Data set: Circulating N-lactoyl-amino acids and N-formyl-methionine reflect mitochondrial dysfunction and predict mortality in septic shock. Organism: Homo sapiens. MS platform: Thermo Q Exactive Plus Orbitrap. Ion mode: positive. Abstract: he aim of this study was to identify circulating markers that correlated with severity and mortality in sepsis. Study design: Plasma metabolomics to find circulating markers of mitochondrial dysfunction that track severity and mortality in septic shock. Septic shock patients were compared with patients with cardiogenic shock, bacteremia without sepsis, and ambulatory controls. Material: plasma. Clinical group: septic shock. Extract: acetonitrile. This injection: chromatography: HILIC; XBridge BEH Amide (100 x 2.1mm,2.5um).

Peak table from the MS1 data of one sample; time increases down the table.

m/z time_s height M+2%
544.339 134 4.6e5 -
302.215 134 4.3e5 -
504.225 134 3.2e5 -
241.157 134 2.4e5 -
97.700 134 2.4e5 -
449.214 134 2.3e5 -
153.071 134 2.1e5 -
164.074 134 2.0e5 -
117.070 134 1.5e5 -
531.309 134 1.2e5 -
97.811 134 9.5e4 -
317.189 134 9.4e4 -
149.063 134 9.3e4 -
670.229 136 3.5e5 -
824.269 136 8.3e4 -
372.201 137 1.2e6 -
428.069 137 1.1e6 -
342.264 137 8.9e5 -
240.172 137 2.9e5 -
514.283 137 2.3e5 -
340.248 137 2.2e5 -
107.049 137 2.2e5 -
445.221 137 1.9e5 -
546.355 137 1.7e5 -
261.103 137 1.7e5 -
482.360 137 1.6e5 -
327.217 137 1.3e5 -
240.176 137 1.3e5 -
321.107 137 1.3e5 -
758.255 137 1.2e5 -
412.305 137 9.3e4 -
361.924 137 9.0e4 -
169.097 138 1.5e6 -
471.196 138 1.1e6 32
206.126 138 8.7e5 -
251.048 138 7.4e5 -
202.090 138 6.2e5 10
328.248 138 6.0e5 -
114.091 138 6.0e5 -
223.152 138 5.3e5 -
